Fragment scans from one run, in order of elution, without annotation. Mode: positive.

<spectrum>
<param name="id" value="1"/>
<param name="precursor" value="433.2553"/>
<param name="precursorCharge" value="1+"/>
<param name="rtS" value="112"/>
<Mz>127.1090 140.9808 275.2335 283.2126 289.0739 303.1991 320.8510 322.9846 327.2161 329.1014 345.2142 351.8031 355.2321 356.2753 357.3935 359.1155 373.0867 375.2504 387.4380 388.3119 389.1384 390.0880 391.0764 392.2424 397.2524 398.3244 415.2321 416.2780</Mz>
<RelativeIntensity>0.08 0.15 0.18 0.09 0.10 0.10 0.37 0.14 0.08 0.13 0.14 0.08 0.07 0.07 0.07 0.09 0.22 0.33 0.08 0.08 0.14 0.08 0.08 0.09 0.12 0.13 1.00 0.90</RelativeIntensity>
</spectrum>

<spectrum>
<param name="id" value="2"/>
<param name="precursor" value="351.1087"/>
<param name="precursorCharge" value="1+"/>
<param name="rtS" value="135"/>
<Mz>141.0983 157.1663 171.1112 172.1502 187.0977 193.1266 205.1497 210.1651 211.2453 218.1441 219.1430 223.2082 261.1349 263.2497 267.0725 288.8281 290.2676 291.1276 293.0238 305.2952 307.2513 308.2598 315.1908 319.1575 330.2126 332.3942 333.2891 334.1649</Mz>
<RelativeIntensity>0.14 0.09 0.76 0.11 0.08 0.07 0.07 0.36 0.25 0.59 0.08 0.11 0.07 0.09 0.17 0.07 0.12 0.20 0.64 0.15 0.07 0.34 0.27 0.22 0.08 0.43 1.00 0.20</RelativeIntensity>
</spectrum>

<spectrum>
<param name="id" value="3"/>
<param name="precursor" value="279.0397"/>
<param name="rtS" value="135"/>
<Mz>183.0774 195.1628 197.0855 201.0731 205.1947 215.0741 229.0165 236.1868 243.0297 247.0383 261.0221</Mz>
<RelativeIntensity>0.52 0.04 0.56 0.68 0.07 0.81 0.15 0.10 0.22 0.61 1.00</RelativeIntensity>
</spectrum>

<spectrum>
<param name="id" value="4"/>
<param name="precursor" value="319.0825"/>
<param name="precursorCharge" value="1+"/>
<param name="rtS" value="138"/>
<Mz>99.0656 155.0226 158.1576 169.1740 177.2259 187.0926 198.1759 199.2414 200.1716 201.0063 212.1811 223.1713 231.0717 243.1862 259.1761 259.8085 272.1917 273.1690 274.7025 283.1032 284.1522 286.3141 287.2869 296.2903 297.2626 300.2628 301.2402 302.2039</Mz>
<RelativeIntensity>0.14 0.12 0.19 0.14 0.62 0.09 0.12 0.53 0.16 0.31 0.09 0.16 0.10 0.48 0.35 0.15 0.15 0.26 0.24 0.15 0.09 0.09 0.10 0.17 0.23 0.40 1.00 0.73</RelativeIntensity>
</spectrum>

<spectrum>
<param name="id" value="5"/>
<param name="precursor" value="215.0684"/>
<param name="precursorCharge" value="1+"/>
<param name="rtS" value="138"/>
<Mz>71.0669 83.0605 97.0073 101.0352 119.0145 164.9970 197.1136</Mz>
<RelativeIntensity>0.06 0.19 0.11 0.25 1.00 0.10 0.05</RelativeIntensity>
</spectrum>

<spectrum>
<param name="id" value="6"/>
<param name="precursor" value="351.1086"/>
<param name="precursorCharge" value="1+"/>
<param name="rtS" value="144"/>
<Mz>101.1118 145.1705 210.0938 211.2529 218.1934 219.2102 220.2805 235.2214 239.0286 241.0916 245.2857 247.2416 251.1336 255.2307 265.3077 267.2013 269.2473 272.3413 276.7892 290.2300 291.1455 293.1445 308.1945 309.2169 319.1242 332.4000 333.2540 334.0915</Mz>
<RelativeIntensity>0.08 0.09 0.87 0.19 0.33 0.11 0.07 0.09 0.14 0.07 0.14 0.10 0.15 0.11 0.11 0.27 0.10 0.08 0.17 0.13 0.28 0.39 0.83 0.26 0.25 0.65 1.00 0.09</RelativeIntensity>
</spectrum>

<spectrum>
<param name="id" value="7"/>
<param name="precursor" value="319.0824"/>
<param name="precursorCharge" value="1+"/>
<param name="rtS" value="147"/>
<Mz>90.0924 115.0814 133.1234 146.1649 156.1634 157.1123 165.1815 178.2029 187.1567 199.1392 199.7721 208.0406 213.1273 259.1217 261.2659 265.1674 265.9662 274.9921 276.1781 277.1775 281.0603 283.2473 287.1867 290.8444 300.1593 301.2777 302.2110 310.3262</Mz>
<RelativeIntensity>0.06 0.10 0.35 0.06 0.09 0.15 0.10 0.04 0.04 0.21 0.08 0.04 0.06 1.00 0.09 0.11 0.14 0.06 0.15 0.08 0.08 0.28 0.23 0.04 0.15 0.37 0.38 0.07</RelativeIntensity>
</spectrum>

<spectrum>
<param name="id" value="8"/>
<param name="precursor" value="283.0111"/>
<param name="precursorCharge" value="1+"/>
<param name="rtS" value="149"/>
<Mz>89.0550 133.0755 177.0880 195.2509 221.1968 223.1372 239.2465 265.1736</Mz>
<RelativeIntensity>0.56 1.00 0.95 0.17 0.08 0.16 0.14 0.26</RelativeIntensity>
</spectrum>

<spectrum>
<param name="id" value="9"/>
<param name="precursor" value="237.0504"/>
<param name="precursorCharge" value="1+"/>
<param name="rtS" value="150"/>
<Mz>104.1335 119.0641 173.0324 177.1324 179.1692 205.0405 219.1617</Mz>
<RelativeIntensity>0.08 0.20 0.09 0.08 0.07 1.00 0.29</RelativeIntensity>
</spectrum>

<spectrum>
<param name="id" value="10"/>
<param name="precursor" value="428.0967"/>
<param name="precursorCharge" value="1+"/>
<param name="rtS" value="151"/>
<Mz>133.0245 177.1632 181.0998 195.1881 221.2342 279.1112 295.1844 309.2318 310.2104 314.9984 323.2176 346.1032 353.2973 367.2349 368.2318 369.1594 370.1405 373.0544 383.3982 395.1671 396.2081 410.1362 411.1811 420.3486</Mz>
<RelativeIntensity>0.08 0.07 0.05 0.04 0.12 0.04 0.06 0.05 0.05 1.00 0.04 0.19 0.06 0.09 0.05 0.04 0.04 0.07 0.06 0.07 0.05 0.10 0.46 0.11</RelativeIntensity>
</spectrum>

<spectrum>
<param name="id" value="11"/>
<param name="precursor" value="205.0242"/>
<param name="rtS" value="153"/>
<Mz>116.0427 130.1655 131.1268 137.0218 141.0773 149.0815 155.1756 159.0461 160.1211 163.1820 164.0758 167.1277 172.1560 187.1592 188.1683</Mz>
<RelativeIntensity>0.08 0.06 0.94 0.05 0.14 0.15 0.04 0.17 0.22 0.23 0.10 0.29 1.00 0.22 0.62</RelativeIntensity>
</spectrum>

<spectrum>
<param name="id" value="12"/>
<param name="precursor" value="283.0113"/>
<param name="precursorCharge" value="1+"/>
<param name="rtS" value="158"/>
<Mz>89.0862 113.0951 133.0544 177.1532 195.2468 207.2533 208.1274 218.9795 221.2384 223.2680 239.1884 265.1679</Mz>
<RelativeIntensity>0.55 0.04 1.00 0.85 0.17 0.04 0.05 0.06 0.18 0.14 0.16 0.24</RelativeIntensity>
</spectrum>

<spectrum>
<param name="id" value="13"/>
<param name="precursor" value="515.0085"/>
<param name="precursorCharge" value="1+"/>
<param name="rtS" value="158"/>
<Mz>104.9923 186.9958 268.9991</Mz>
<RelativeIntensity>0.34 1.00 0.50</RelativeIntensity>
</spectrum>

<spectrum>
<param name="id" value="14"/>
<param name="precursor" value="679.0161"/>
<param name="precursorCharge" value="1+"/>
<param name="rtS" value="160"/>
<Mz>104.9922 186.9958 268.9991</Mz>
<RelativeIntensity>0.11 0.49 1.00</RelativeIntensity>
</spectrum>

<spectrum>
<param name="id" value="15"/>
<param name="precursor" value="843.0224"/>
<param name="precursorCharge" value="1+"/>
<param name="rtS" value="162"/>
<Mz>514.9311 596.9235 677.9900 678.9749 760.9315</Mz>
<RelativeIntensity>0.16 0.05 0.06 1.00 0.41</RelativeIntensity>
</spectrum>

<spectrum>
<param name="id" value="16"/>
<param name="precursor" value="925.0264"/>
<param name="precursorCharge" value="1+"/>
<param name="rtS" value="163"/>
<Mz>596.9841 678.9608 760.1411 761.0370 841.9124 843.0104</Mz>
<RelativeIntensity>0.10 0.08 0.12 1.00 0.06 0.87</RelativeIntensity>
</spectrum>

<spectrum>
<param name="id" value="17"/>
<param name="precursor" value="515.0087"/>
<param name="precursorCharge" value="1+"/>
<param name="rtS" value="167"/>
<Mz>104.9923 186.9958 268.9992</Mz>
<RelativeIntensity>0.34 1.00 0.47</RelativeIntensity>
</spectrum>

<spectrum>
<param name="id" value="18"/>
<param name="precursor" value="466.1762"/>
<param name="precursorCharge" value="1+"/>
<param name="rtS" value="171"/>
<Mz>128.9535 181.0582 281.0738 307.1526 337.0244 363.1529 393.0868 437.1953 449.1492</Mz>
<RelativeIntensity>0.18 0.05 0.05 0.05 0.29 0.12 1.00 0.05 0.07</RelativeIntensity>
</spectrum>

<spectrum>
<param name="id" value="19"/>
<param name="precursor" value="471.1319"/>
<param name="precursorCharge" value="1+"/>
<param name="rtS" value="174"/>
<Mz>197.1508 225.0726 267.1442 281.0299 297.2252 302.1957 325.1287 339.2231 341.1642 353.2403 369.3202 371.3474 382.2739 383.2674 389.1175 397.2654 399.9706 410.2925 411.2651 413.3054 425.3919 427.2213 428.2542 435.2936 439.3301 452.3567 453.3149 454.2780</Mz>
<RelativeIntensity>0.06 0.06 0.06 0.10 0.05 0.18 0.08 0.11 0.14 0.10 0.06 0.06 0.06 0.14 0.09 0.09 0.09 0.06 0.21 0.12 0.05 0.05 0.08 0.08 0.13 0.41 1.00 0.27</RelativeIntensity>
</spectrum>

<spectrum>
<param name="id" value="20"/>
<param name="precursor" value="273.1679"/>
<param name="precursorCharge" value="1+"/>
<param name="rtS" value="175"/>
<Mz>123.0975 133.0508 171.1770 187.1700 191.1381 198.2080 203.1680 209.1822 213.2547 215.0424 227.2388 231.1425 237.2361 241.1129 245.2207 255.2237 256.1015</Mz>
<RelativeIntensity>0.04 0.72 0.04 0.07 0.06 0.05 0.08 0.07 0.11 0.12 0.36 0.09 0.08 0.22 0.11 1.00 0.21</RelativeIntensity>
</spectrum>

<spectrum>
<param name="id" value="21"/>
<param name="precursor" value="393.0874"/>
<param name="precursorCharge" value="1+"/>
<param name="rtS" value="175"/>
<Mz>163.0160 318.2161 337.0247 393.0876</Mz>
<RelativeIntensity>0.05 0.14 1.00 0.92</RelativeIntensity>
</spectrum>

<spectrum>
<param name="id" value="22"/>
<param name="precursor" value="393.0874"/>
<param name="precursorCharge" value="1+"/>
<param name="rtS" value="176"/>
<Mz>318.1848 336.9856 375.2063</Mz>
<RelativeIntensity>0.11 1.00 0.08</RelativeIntensity>
</spectrum>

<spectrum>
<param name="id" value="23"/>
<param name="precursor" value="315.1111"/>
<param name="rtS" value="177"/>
<Mz>128.9546 131.9630 144.1699 164.9286 187.1124 187.9219 219.0388 241.0983 255.1131 255.1594 269.1939 283.0118 283.1076 297.1827</Mz>
<RelativeIntensity>0.15 0.19 0.16 0.15 0.66 0.14 0.27 0.31 0.60 0.44 0.23 0.64 1.00 0.31</RelativeIntensity>
</spectrum>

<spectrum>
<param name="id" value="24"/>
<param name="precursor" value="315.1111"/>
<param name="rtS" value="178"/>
<Mz>123.0743 157.0747 159.1093 168.9777 181.1087 187.1521 199.1415 209.1237 211.1332 213.1883 215.1994 227.1856 229.1221 233.0618 241.2728 251.1701 255.2962 256.2591 257.0576 269.1492 271.1507 272.2228 273.1963 279.2171 283.0594 287.0968 297.1850 298.2309</Mz>
<RelativeIntensity>0.06 0.06 0.06 0.06 0.06 0.39 0.05 0.14 0.07 0.11 0.06 0.12 0.06 0.14 0.07 0.06 0.54 0.09 0.06 0.45 0.06 0.07 0.05 0.13 0.73 0.10 1.00 0.25</RelativeIntensity>
</spectrum>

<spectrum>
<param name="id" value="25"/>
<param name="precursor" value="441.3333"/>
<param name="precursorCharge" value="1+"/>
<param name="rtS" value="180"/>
<Mz>102.1115 140.1141 184.1492 258.1567 301.1725 302.1906 312.7841 341.2301 423.2362</Mz>
<RelativeIntensity>0.18 0.20 0.48 0.08 0.11 0.11 0.05 1.00 0.09</RelativeIntensity>
</spectrum>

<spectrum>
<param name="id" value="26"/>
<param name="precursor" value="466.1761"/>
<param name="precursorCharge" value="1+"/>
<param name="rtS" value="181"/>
<Mz>337.0247 393.0871 449.1495</Mz>
<RelativeIntensity>0.21 1.00 0.10</RelativeIntensity>
</spectrum>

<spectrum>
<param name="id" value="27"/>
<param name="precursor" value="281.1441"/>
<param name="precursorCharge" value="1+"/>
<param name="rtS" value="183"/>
<Mz>123.1522 140.1330 148.0891 193.1197 202.7665 205.1057 206.1241 220.1739 221.1446 228.7542 235.1878 245.1691 248.1355 249.1053 249.7284 263.1476</Mz>
<RelativeIntensity>0.04 0.55 0.08 0.05 0.09 0.18 0.17 0.08 0.24 0.05 0.07 0.06 0.55 1.00 0.04 0.39</RelativeIntensity>
</spectrum>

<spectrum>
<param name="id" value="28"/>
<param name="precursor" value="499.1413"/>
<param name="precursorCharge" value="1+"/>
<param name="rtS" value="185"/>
<Mz>189.0316 198.9927 213.0085 245.0944 331.0867 387.0168 443.0795 499.1420</Mz>
<RelativeIntensity>0.16 0.14 0.18 0.22 0.05 0.30 1.00 0.12</RelativeIntensity>
</spectrum>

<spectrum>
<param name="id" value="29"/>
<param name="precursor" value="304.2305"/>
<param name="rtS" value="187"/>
<Mz>140.1292 269.1788 286.1568 287.1319</Mz>
<RelativeIntensity>1.00 0.04 0.13 0.24</RelativeIntensity>
</spectrum>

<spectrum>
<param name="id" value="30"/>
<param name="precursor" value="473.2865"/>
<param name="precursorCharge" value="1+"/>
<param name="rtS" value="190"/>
<Mz>184.1396 302.1834 333.1458 373.1647 417.2111 426.2525 455.2327</Mz>
<RelativeIntensity>0.04 0.10 0.17 1.00 0.07 0.18 0.05</RelativeIntensity>
</spectrum>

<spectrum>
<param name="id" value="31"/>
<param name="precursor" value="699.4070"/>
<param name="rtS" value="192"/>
<Mz>166.1534 202.1493 216.0647 284.1437 298.1390 402.1813 416.2014 459.3330 485.2584 486.2607 499.2943 511.3896 525.1840 567.3073 569.2611 581.3433 599.3424 601.1860 639.2908 641.3424 681.2805 682.2267 690.9781</Mz>
<RelativeIntensity>0.04 0.22 0.53 1.00 0.93 0.29 0.16 0.06 0.81 0.04 0.95 0.04 0.05 0.30 0.04 0.43 0.98 0.04 0.07 0.04 0.10 0.07 0.04</RelativeIntensity>
</spectrum>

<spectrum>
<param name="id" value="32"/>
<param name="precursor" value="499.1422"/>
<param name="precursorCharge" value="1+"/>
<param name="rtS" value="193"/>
<Mz>189.0317 198.9928 245.0945 387.0170 443.0798 499.1419</Mz>
<RelativeIntensity>0.23 0.19 0.32 0.31 1.00 0.08</RelativeIntensity>
</spectrum>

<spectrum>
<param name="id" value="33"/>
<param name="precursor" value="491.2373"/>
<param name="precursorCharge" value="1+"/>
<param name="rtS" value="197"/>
<Mz>333.0976 353.1485 379.1238 389.2738 390.2407 393.0813 403.2178 406.1583 431.2599 433.2932 434.2086 435.1741 436.1873 445.1449 446.1768 447.2751 448.2948 449.1703 454.4000 455.3470 456.1693 459.2183 463.2556 472.5218 473.2506 474.2408 482.5062 486.7760</Mz>
<RelativeIntensity>0.11 0.08 0.14 0.12 0.14 0.21 0.08 0.16 0.18 0.14 0.11 0.71 0.06 0.57 0.06 0.62 0.15 1.00 0.14 0.09 0.07 0.10 0.30 0.11 0.59 0.23 0.18 0.15</RelativeIntensity>
</spectrum>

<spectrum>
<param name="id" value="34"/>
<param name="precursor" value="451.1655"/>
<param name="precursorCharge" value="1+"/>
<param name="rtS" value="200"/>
<Mz>387.2056 395.1080 433.1845</Mz>
<RelativeIntensity>0.48 1.00 0.60</RelativeIntensity>
</spectrum>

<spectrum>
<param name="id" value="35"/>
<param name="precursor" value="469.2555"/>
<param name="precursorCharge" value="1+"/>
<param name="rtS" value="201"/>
<Mz>168.1203 209.1111 243.1405 293.0796 367.2498 369.2747 451.2354</Mz>
<RelativeIntensity>0.21 0.06 0.05 0.07 0.05 0.15 1.00</RelativeIntensity>
</spectrum>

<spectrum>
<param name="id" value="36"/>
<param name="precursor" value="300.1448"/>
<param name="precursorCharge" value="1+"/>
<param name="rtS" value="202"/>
<Mz>86.0873 169.1684 212.1144 226.1819 234.9169 236.9376 240.2009 254.2848 256.1454 257.0682 264.2663 265.2433 268.2699 269.2403 272.1895 282.0938 283.1795</Mz>
<RelativeIntensity>0.08 0.05 0.06 0.07 0.04 0.11 0.07 0.10 0.06 0.09 0.08 0.05 0.20 0.10 0.04 0.70 1.00</RelativeIntensity>
</spectrum>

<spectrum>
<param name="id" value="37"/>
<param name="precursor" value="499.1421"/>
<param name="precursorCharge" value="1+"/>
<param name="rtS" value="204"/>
<Mz>189.0318 198.9929 245.0946 387.0172 443.0799 499.1425</Mz>
<RelativeIntensity>0.25 0.20 0.35 0.32 1.00 0.08</RelativeIntensity>
</spectrum>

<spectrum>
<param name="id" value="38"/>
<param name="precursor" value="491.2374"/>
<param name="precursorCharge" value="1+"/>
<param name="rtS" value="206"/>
<Mz>353.2904 393.1100 435.1048 445.2752 449.1173 463.2937 473.2649 474.2033</Mz>
<RelativeIntensity>0.05 0.18 0.41 0.11 1.00 0.04 0.14 0.10</RelativeIntensity>
</spectrum>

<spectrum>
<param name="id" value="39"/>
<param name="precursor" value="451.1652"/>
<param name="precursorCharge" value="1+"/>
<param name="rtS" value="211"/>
<Mz>331.1293 387.1838 395.1064 433.1964 442.0484</Mz>
<RelativeIntensity>0.04 0.54 1.00 0.60 0.05</RelativeIntensity>
</spectrum>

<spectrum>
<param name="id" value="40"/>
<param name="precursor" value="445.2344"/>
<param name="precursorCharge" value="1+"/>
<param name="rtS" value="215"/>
<Mz>192.2195 193.1413 227.1423 253.2099 255.2503 271.1888 285.2454 295.2106 296.2782 313.1786 325.1815 343.1864 357.2505 369.1273 383.2564 385.1255 387.2331 389.1949 399.4668 401.0908 409.2892 410.2775 413.2161 426.3635 427.2390 428.3092 429.1898 437.0354</Mz>
<RelativeIntensity>0.10 0.06 0.06 0.08 0.07 0.74 0.07 0.21 0.08 0.12 0.07 0.09 0.12 0.07 0.07 0.22 0.19 0.18 0.08 0.09 0.27 0.07 0.10 0.08 1.00 0.88 0.57 0.09</RelativeIntensity>
</spectrum>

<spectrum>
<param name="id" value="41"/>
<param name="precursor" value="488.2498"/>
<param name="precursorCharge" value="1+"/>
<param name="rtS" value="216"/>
<Mz>123.0952 216.1163 274.1134 298.1995 356.2387 471.3183 482.0106</Mz>
<RelativeIntensity>0.07 0.91 1.00 0.08 0.06 0.19 0.10</RelativeIntensity>
</spectrum>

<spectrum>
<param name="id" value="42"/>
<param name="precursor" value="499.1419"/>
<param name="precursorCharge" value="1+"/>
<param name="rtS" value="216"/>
<Mz>189.0315 198.9926 213.0083 245.0943 331.0863 361.2356 387.0166 443.0794 499.1406</Mz>
<RelativeIntensity>0.15 0.13 0.21 0.21 0.07 0.07 0.31 1.00 0.14</RelativeIntensity>
</spectrum>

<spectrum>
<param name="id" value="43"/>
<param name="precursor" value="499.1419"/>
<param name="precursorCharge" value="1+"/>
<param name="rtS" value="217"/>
<Mz>392.9266 441.2515 443.0588 481.2504</Mz>
<RelativeIntensity>0.04 0.04 1.00 0.10</RelativeIntensity>
</spectrum>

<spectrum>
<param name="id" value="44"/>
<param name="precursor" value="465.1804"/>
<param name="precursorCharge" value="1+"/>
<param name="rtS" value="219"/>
<Mz>387.2033 409.0875 433.1588</Mz>
<RelativeIntensity>0.61 0.60 1.00</RelativeIntensity>
</spectrum>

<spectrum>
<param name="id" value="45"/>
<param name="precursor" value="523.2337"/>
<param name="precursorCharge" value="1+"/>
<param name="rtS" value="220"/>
<Mz>311.0348 351.1106 365.1126 392.9850 409.2096 415.1163 423.1371 435.1422 444.0038 449.3741 451.2396 458.7704 461.4133 463.2444 465.1161 467.2003 477.2882 479.2021 487.1191 491.3924 495.3528 504.4050 505.2727 506.2346 511.9381 514.1102 514.9617 523.2364</Mz>
<RelativeIntensity>0.02 0.03 0.03 0.03 0.03 0.08 0.03 0.03 0.04 0.02 0.03 0.14 0.04 0.12 0.44 0.03 0.02 0.05 0.03 0.03 0.02 0.05 0.19 0.10 0.02 0.12 0.07 1.00</RelativeIntensity>
</spectrum>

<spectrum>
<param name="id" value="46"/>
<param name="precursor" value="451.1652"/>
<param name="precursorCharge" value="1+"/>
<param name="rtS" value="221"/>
<Mz>387.2093 395.1154 433.1765</Mz>
<RelativeIntensity>0.53 1.00 0.54</RelativeIntensity>
</spectrum>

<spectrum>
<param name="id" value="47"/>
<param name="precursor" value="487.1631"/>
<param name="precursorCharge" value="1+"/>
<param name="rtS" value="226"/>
<Mz>357.2662 371.2243 405.2813 411.2444 427.2512 429.2660 430.1497 431.1014 440.2604 451.2020 455.1872 468.4966 469.3652 470.2907 480.7381 481.7950</Mz>
<RelativeIntensity>0.05 0.10 0.05 0.04 0.08 0.07 0.14 1.00 0.05 0.06 0.05 0.07 0.42 0.13 0.05 0.06</RelativeIntensity>
</spectrum>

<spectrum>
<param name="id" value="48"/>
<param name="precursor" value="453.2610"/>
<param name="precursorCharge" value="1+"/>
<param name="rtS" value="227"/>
<Mz>389.2108 393.1893 396.1039 397.1324 435.2678</Mz>
<RelativeIntensity>0.11 0.07 0.05 0.18 1.00</RelativeIntensity>
</spectrum>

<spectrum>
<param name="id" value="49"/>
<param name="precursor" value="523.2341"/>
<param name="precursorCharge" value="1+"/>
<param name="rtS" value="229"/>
<Mz>444.0450 458.8512 463.2137 465.1409 505.5013 506.3788 514.8652 517.4714</Mz>
<RelativeIntensity>0.08 0.14 0.10 1.00 0.10 0.06 0.62 0.05</RelativeIntensity>
</spectrum>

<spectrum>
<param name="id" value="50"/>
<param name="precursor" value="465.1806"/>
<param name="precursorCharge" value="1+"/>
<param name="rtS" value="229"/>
<Mz>331.1430 387.1745 409.1124 433.1299</Mz>
<RelativeIntensity>0.05 0.64 0.36 1.00</RelativeIntensity>
</spectrum>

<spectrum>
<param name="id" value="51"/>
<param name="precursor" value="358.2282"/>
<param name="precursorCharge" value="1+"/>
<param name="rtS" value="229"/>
<Mz>323.2380 340.2502 341.2397</Mz>
<RelativeIntensity>0.19 0.28 1.00</RelativeIntensity>
</spectrum>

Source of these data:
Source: Homo sapiens
Instrument: LTQ Velos ETD
Preparation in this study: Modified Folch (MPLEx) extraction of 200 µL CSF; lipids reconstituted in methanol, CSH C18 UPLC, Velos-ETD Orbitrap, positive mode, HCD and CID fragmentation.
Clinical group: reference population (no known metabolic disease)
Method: lipidomics LC-MS/MS positive mode
Material: cerebrospinal fluid
Study: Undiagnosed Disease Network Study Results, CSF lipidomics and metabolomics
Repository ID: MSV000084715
